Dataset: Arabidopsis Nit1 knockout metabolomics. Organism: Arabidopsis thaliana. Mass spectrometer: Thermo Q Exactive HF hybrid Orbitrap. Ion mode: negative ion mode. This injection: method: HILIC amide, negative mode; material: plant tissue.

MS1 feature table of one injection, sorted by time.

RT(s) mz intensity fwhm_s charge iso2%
395 492.3057 4.0e5 3 - -
395 215.8683 3.7e5 2 - -
395 496.0979 3.7e5 3 1 -
395 125.8720 3.5e5 2 - -
395 179.8398 3.2e5 2 - -
395 209.8335 2.8e5 2 - -
395 127.8691 2.7e5 2 - -
395 351.1201 2.7e5 5 - -
395 491.9001 2.6e5 3 - -
395 217.8652 2.4e5 2 - -
395 132.8991 2.3e5 7 - -
396 250.0357 1.1e6 3 1 -
396 100.9324 8.2e5 7 - -
396 550.0630 3.7e5 3 - -
396 263.0233 4.0e6 2 1 -
396 279.0511 5.4e5 3 - -
396 361.1871 3.1e5 2 - -
396 163.0392 2.3e5 3 - -
396 151.0392 2.3e5 4 - -
396 111.0076 3.7e6 5 - -
396 72.9918 3.4e6 3 - -
396 233.0302 2.2e6 6 1 -
396 92.9268 2.0e6 1 - -
396 175.0240 1.7e6 5 1 -
396 136.8906 1.4e6 7 - -
396 223.0972 1.3e6 3 1 -
396 133.0132 1.1e6 4 - -
396 214.9961 9.3e5 6 - -
396 96.9683 8.4e5 1 - -
396 247.0725 8.1e5 3 - -
396 526.1571 6.4e5 2 1 -
396 158.8460 6.3e5 6 - -
396 179.1070 6.2e5 4 1 -
396 562.1341 6.2e5 3 1 45
396 170.8324 4.4e5 5 - -
396 121.0283 3.7e5 4 - -
396 207.0294 3.3e5 2 - -
396 132.9452 3.3e5 3 - -
396 215.0195 3.2e5 5 - -
396 97.0282 3.2e5 4 - -
396 280.0682 2.9e5 2 - -
396 84.7768 2.8e5 3 - -
396 171.0292 2.7e5 6 - -
396 369.0829 2.7e5 3 - -
396 253.0056 2.6e5 3 - -
396 156.8463 2.6e5 3 - -
396 166.8353 2.5e5 4 - -
396 217.1077 2.5e5 4 - -
396 228.9799 2.3e5 5 - -
397 337.1045 2.3e6 2 1 16
397 208.9342 2.2e6 3 - -
397 112.9868 2.2e6 4 - -
397 217.0287 2.0e6 3 - -
397 71.0125 1.9e6 5 - -
397 85.0282 1.8e6 3 - -
397 228.0371 1.6e6 4 1 -
397 147.0289 1.1e6 5 - -
397 145.0132 8.4e5 5 - -
397 226.0122 8.2e5 4 - -
397 185.0309 7.9e5 4 - -
397 164.8386 7.8e5 4 - -
397 87.0075 7.2e5 5 - -
397 183.0153 6.9e5 4 - -
397 171.0404 6.7e5 3 - -
397 101.0232 6.0e5 8 - -
397 245.0068 5.4e5 5 - -
397 83.0126 5.2e5 5 - -
397 80.9736 5.1e5 3 - -
397 303.0987 4.7e5 2 - -
397 194.9054 4.7e5 3 - -
397 367.0937 4.7e5 3 - -
397 163.0240 4.5e5 5 - -
397 164.0470 4.2e5 4 - -
397 373.0810 4.2e5 3 - -
397 127.0390 4.1e5 5 - -
397 100.0109 4.0e5 4 - -
397 236.9293 3.5e5 3 - -
397 142.0500 3.4e5 6 - -
397 477.2599 3.1e5 2 - -
397 286.9122 2.8e5 3 - -
397 115.9196 2.7e5 8 - -
397 209.9339 2.6e5 2 - -
397 103.0024 2.4e5 3 - -
397 159.8443 2.4e5 4 - -
397 126.2838 2.3e5 3 - -
397 215.0325 7.6e5 3 - -
397 70.9448 7.0e5 3 - -
397 135.8937 5.7e5 5 - -
397 174.9462 5.3e5 2 - -
397 82.9706 2.4e5 3 - -
398 72.9418 5.8e5 3 - -
398 163.8386 3.7e5 5 - -
398 427.1611 2.8e5 4 - -
398 108.9008 1.4e6 4 - -
398 210.9308 1.2e6 3 - -
398 389.1244 8.0e5 4 - -
398 226.9331 6.4e5 5 - -
398 233.0963 6.4e5 2 - -
398 731.1967 6.1e5 2 1 42
398 165.0396 3.5e5 4 - -
